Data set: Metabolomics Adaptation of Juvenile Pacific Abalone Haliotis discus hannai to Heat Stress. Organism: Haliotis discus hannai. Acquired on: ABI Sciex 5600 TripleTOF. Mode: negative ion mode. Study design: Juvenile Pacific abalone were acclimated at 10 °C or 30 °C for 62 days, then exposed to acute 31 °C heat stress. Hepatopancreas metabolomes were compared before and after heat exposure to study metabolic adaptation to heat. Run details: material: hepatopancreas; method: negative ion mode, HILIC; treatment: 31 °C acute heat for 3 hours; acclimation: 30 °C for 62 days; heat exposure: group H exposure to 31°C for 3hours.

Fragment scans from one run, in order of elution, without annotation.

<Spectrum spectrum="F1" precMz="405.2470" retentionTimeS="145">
<mz>59.014 61.993 79.956 96.954 122.978 126.903 127.039 138.936 140.983 165.125 181.101 191.030 200.053 205.025 208.032 244.024 253.085 269.011 281.015 297.003 359.089 369.223</mz>
<intensity>100.0 33.3 33.3 33.3 66.7 33.3 33.3 33.3 33.3 33.3 33.3 33.3 33.3 33.3 33.3 33.3 33.3 66.7 33.3 66.7 33.3 33.3</intensity>
</Spectrum>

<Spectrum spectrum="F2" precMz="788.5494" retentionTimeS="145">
<mz>122.976 137.989 205.025 255.227 267.194 281.203 293.179 311.189 325.201 436.290 480.325 484.260 532.685 592.365 634.403 641.424 685.421 714.528 717.442 729.432 730.472 756.489</mz>
<intensity>3.2 6.4 3.2 12.7 3.2 3.2 26.6 6.4 9.5 3.2 3.2 3.2 3.2 3.2 3.2 6.4 6.4 9.5 6.4 44.2 100.0 6.4</intensity>
</Spectrum>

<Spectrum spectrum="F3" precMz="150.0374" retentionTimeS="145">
<mz>42.000 52.022 59.010 60.023 63.949 65.014 66.014 79.033 79.961 107.026 108.030 114.940 119.974 122.001</mz>
<intensity>100.0 4.7 9.4 4.0 4.7 4.0 4.0 14.1 4.7 23.5 4.0 4.0 4.0 4.0</intensity>
</Spectrum>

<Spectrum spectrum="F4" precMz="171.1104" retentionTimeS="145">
<mz>40.019 41.998 43.021 44.996 47.000 58.029 66.002 68.012 71.014 73.026 78.958 80.963 83.057 86.060 87.011 93.970 95.053 96.959 98.026 99.079 107.026 108.997</mz>
<intensity>42.8 42.8 42.8 42.8 42.8 42.8 42.8 42.8 42.8 50.0 50.0 42.8 42.8 42.8 100.0 50.0 42.8 50.0 50.0 100.0 50.0 50.0</intensity>
</Spectrum>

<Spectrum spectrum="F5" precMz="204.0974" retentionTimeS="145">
<mz>41.998 58.033 59.016 60.020 61.988 70.032 71.010 72.010 72.995 79.960 80.966 82.033 96.007 100.042 102.943 116.045 128.056 130.071 144.039 149.027 158.071 171.138</mz>
<intensity>100.0 100.0 50.0 50.0 50.0 50.0 50.0 100.0 100.0 100.0 50.0 100.0 50.0 100.0 50.0 50.0 50.0 50.0 50.0 50.0 50.0 50.0</intensity>
</Spectrum>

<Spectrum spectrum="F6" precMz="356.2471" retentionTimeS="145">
<mz>59.010 61.989 79.961 89.027 122.971 124.007 137.985 142.066 151.093 157.056 168.112 170.069 172.073 175.046 179.019 180.021 186.117 198.118 200.069 205.037 271.062 338.223</mz>
<intensity>25.0 75.0 25.0 25.0 50.0 75.0 25.0 25.0 75.0 25.0 25.0 25.0 25.0 25.0 25.0 75.0 50.0 25.0 100.0 50.0 25.0 75.0</intensity>
</Spectrum>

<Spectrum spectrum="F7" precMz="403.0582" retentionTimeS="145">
<mz>57.040 59.011 60.993 61.984 83.053 85.026 89.022 91.039 94.984 96.959 111.081 113.021 119.976 121.920 122.975 126.893 136.941 137.982 185.085 205.023 206.002 258.016</mz>
<intensity>6.8 27.1 6.8 6.8 6.8 52.0 6.8 57.1 6.8 6.8 6.8 100.0 6.8 6.8 13.5 6.8 100.0 13.5 13.5 13.5 13.5 13.5</intensity>
</Spectrum>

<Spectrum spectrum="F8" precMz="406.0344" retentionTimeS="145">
<mz>45.994 59.014 61.989 94.979 122.978 137.990</mz>
<intensity>5.0 5.0 100.0 5.0 24.8 5.0</intensity>
</Spectrum>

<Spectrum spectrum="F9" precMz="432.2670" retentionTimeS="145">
<mz>61.988 100.038 122.975 124.012 137.987 140.986 150.022 189.064</mz>
<intensity>100.0 5.7 14.1 8.5 5.7 5.7 5.7 5.7</intensity>
</Spectrum>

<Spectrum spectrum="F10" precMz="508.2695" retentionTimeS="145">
<mz>61.990 79.959 80.963 92.932 93.976 122.976 123.982 137.987 152.992 189.062 212.067 255.227 279.223 280.233 332.138 334.131 341.916 342.058 344.159 348.091 370.166 432.178</mz>
<intensity>7.2 14.3 14.3 6.1 6.1 21.5 7.2 100.0 14.3 7.2 7.2 7.2 7.2 7.2 6.1 6.1 6.1 6.1 6.1 6.1 7.2 7.2</intensity>
</Spectrum>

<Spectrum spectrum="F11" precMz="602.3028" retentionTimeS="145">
<mz>59.014 122.970 126.903 137.990 150.037 152.992 171.002 196.019 224.004 232.022 257.939 303.235 451.105 457.235 484.269 499.230 526.198 527.159 539.247 556.240 557.265 566.258</mz>
<intensity>10.5 21.0 21.0 10.5 21.0 77.5 31.5 10.5 10.5 10.5 10.5 21.0 10.5 100.0 10.5 31.5 21.0 10.5 21.0 10.5 21.0 21.0</intensity>
</Spectrum>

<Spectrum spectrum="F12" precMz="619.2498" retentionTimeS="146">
<mz>61.988 122.978 137.992 140.988 152.999 167.032 253.018 313.033 315.038 457.220 459.248 485.191 513.185 515.215 516.163 525.206 529.262 541.249 543.199 545.209 575.218 601.198</mz>
<intensity>9.0 18.0 9.0 9.0 9.0 18.0 9.0 9.0 9.0 9.0 18.0 18.0 9.0 18.0 9.0 9.0 9.0 9.0 100.0 9.0 27.0 18.0</intensity>
</Spectrum>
